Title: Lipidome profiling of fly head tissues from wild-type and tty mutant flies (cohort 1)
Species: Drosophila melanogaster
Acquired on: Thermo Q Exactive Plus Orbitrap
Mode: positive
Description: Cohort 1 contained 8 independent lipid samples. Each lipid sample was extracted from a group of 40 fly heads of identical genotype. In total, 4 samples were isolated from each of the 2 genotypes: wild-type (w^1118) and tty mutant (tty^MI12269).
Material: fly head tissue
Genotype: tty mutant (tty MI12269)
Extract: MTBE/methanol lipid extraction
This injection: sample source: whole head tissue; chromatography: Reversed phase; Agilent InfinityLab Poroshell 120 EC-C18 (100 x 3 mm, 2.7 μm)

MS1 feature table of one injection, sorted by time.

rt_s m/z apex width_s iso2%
517 440.337 2.1e5 10 -
517 531.269 1.3e5 11 -
518 556.442 4.3e5 13 11
518 386.326 3.6e5 15 -
518 473.266 7.9e4 10 -
518 444.332 4.2e5 12 -
518 470.314 2.7e5 14 -
518 438.261 1.9e5 16 -
518 329.268 1.5e5 15 -
518 335.258 1.4e5 17 -
518 388.251 1.1e5 12 -
518 336.282 6.6e4 10 -
519 483.419 1.9e5 13 -
519 349.181 1.4e5 17 -
519 510.290 1.4e5 13 -
520 491.277 2.7e5 15 -
520 313.158 3.2e5 11 -
520 345.185 1.8e5 12 -
520 366.300 1.1e5 11 -
520 521.323 6.7e4 12 -
521 448.243 7.1e5 11 -
521 331.169 6.2e5 11 -
521 353.151 2.0e5 10 -
521 369.182 1.8e5 11 -
521 329.153 6.7e4 6 -
521 311.179 2.1e5 12 -
521 595.285 1.1e5 14 -
521 470.225 8.5e4 6 -
522 314.162 7.4e4 12 -
523 346.216 2.9e5 12 -
523 400.305 1.9e5 12 -
523 408.250 1.7e5 11 -
523 449.246 1.6e5 11 -
523 513.419 1.4e5 9 32
523 520.330 1.1e5 14 -
523 302.305 6.9e4 12 -
523 327.337 2.9e5 13 -
523 364.226 2.3e5 10 -
523 540.306 2.2e5 12 -
523 341.352 1.6e5 12 -
523 402.267 1.2e5 9 -
523 464.217 7.2e4 13 -
524 376.227 8.3e4 13 -
524 899.512 7.0e4 9 -
525 519.327 6.6e5 13 -
525 520.320 1.6e5 17 -
525 316.284 1.2e5 23 -
526 555.292 5.3e5 15 -
526 512.415 4.5e5 15 -
526 573.303 4.2e5 17 -
526 321.240 3.2e5 13 -
526 877.531 2.4e5 10 11
526 442.353 2.3e5 11 -
526 371.211 1.9e5 14 -
526 336.274 1.2e5 16 -
526 651.140 1.2e5 20 -
526 670.326 2.2e5 11 -
526 446.324 1.2e5 13 -
526 496.284 6.4e4 13 -
527 402.357 1.2e5 14 -
527 365.230 7.9e4 10 -
527 520.241 6.6e4 10 -
528 650.137 2.8e5 23 -
528 514.232 8.0e4 15 -
528 901.530 7.3e4 9 -
528 949.528 6.8e4 13 -
528 468.389 4.1e5 12 -
528 356.352 9.3e4 12 -
528 384.294 6.9e4 11 -
529 652.133 8.1e4 16 -
529 339.289 4.7e5 24 -
529 497.332 2.3e5 13 -
529 510.318 6.7e4 13 -
530 532.280 3.4e5 13 -
530 356.246 2.1e5 13 -
530 383.290 1.9e5 12 -
530 356.279 1.6e5 13 -
530 498.258 6.7e5 18 -
530 372.347 2.6e5 14 -
530 413.345 1.0e5 11 -
530 418.295 7.4e4 13 -
531 360.362 4.4e5 12 -
531 498.282 3.9e5 15 8
531 486.291 2.9e5 12 -
531 507.269 1.7e5 11 -
531 437.348 1.2e5 12 -
531 671.329 8.9e4 9 -
531 358.258 8.0e4 13 -
531 394.329 6.8e4 8 -
531 449.266 2.0e5 10 -
531 341.153 1.2e5 13 -
532 621.300 1.8e5 19 -
533 467.277 7.2e5 14 4
533 418.306 4.5e5 9 -
533 370.331 1.7e5 13 -
533 340.292 1.4e5 17 -
533 684.212 8.7e4 11 -
533 664.429 7.4e4 8 -
533 375.237 6.7e4 10 -
534 412.342 3.6e5 12 -
534 699.183 1.1e5 13 -
534 546.399 1.0e5 10 -
534 601.325 7.3e4 13 -
534 590.426 7.3e4 12 -
534 312.253 5.3e5 14 -
534 320.316 1.6e5 15 -
534 496.420 1.4e5 13 -
534 491.236 9.9e4 13 -
534 1050.589 9.1e4 6 -
534 987.640 7.6e4 11 -
534 471.250 7.4e4 4 -
534 373.350 7.1e4 20 -
535 395.399 5.2e5 11 -
535 679.257 3.3e5 11 -
535 945.593 2.8e5 7 18
535 927.547 2.2e5 16 -
535 424.362 2.1e5 8 -
535 303.289 1.3e5 15 -
535 417.336 1.2e5 11 -
535 540.447 1.0e5 12 -
535 936.557 1.0e5 6 -
535 583.314 7.8e4 15 -
535 948.514 6.6e4 9 -
535 622.304 6.6e4 6 -
535 967.575 1.2e5 8 -
535 526.304 1.1e5 16 -
535 576.377 1.1e5 13 -
535 383.246 1.0e5 11 -
536 434.266 4.4e5 12 -
536 553.397 1.0e5 9 -
536 926.030 8.7e4 7 -
536 444.299 3.2e5 13 -
536 400.273 1.7e5 12 -
536 358.241 1.7e5 16 -
536 396.403 1.3e5 12 -
536 620.403 7.3e4 14 -
536 317.208 6.9e4 12 -
536 708.456 6.8e4 10 -
536 1051.592 6.5e4 13 -
537 925.528 3.5e5 10 -
537 364.342 2.4e5 14 -
537 532.351 2.3e5 14 -
537 680.260 1.1e5 10 -
537 584.473 6.5e4 12 -
537 350.290 7.3e4 23 -
538 425.214 4.5e5 11 -
538 329.211 1.1e5 10 -
538 550.245 8.4e4 14 -
538 449.254 7.8e4 10 -
538 475.262 7.8e5 17 -
538 490.233 3.6e5 14 -
538 676.462 7.3e4 12 -
538 533.354 7.2e4 14 -
538 505.309 6.8e4 8 -
539 488.325 3.3e5 15 -
539 975.567 1.4e5 9 -
539 435.270 1.1e5 10 -
539 947.510 1.1e5 9 -
539 307.227 9.0e4 9 -
540 496.241 2.4e5 24 -
540 408.368 1.4e5 14 -
540 363.228 1.1e5 5 -
540 1072.570 7.3e4 9 -
540 329.159 7.7e5 11 -
540 504.353 6.7e5 11 8
540 683.209 1.9e5 14 -
540 422.324 1.9e5 12 -
540 502.373 1.1e5 13 -
540 426.218 9.5e4 12 -
540 997.549 6.6e4 10 -
541 448.290 3.9e5 13 -
541 546.280 2.1e5 14 -
541 476.321 1.5e5 11 -
541 536.334 1.3e5 11 -
541 504.306 2.0e5 12 -
541 546.335 1.7e5 22 -
541 347.315 8.9e4 12 -
541 365.345 6.4e4 15 -
542 533.284 1.4e5 15 -
542 366.321 9.7e4 13 -
542 346.331 2.0e5 15 -
542 622.407 6.9e4 13 -
544 929.562 6.8e5 8 -
544 475.281 1.1e5 12 -
544 595.317 8.6e4 10 -
544 493.292 3.6e5 14 -
544 951.544 1.8e5 9 14
544 406.308 1.4e5 23 -
545 511.303 6.8e5 13 -
545 363.228 1.0e5 10 -
545 396.347 9.9e4 12 -
545 313.154 7.0e4 17 -
545 632.436 8.0e4 13 -
545 353.266 6.6e4 14 -
546 394.306 5.4e5 12 -
546 971.609 1.4e5 18 -
546 458.347 9.0e4 13 -
546 337.273 8.0e5 20 -
546 653.300 1.4e5 9 -
546 331.284 1.1e5 13 -
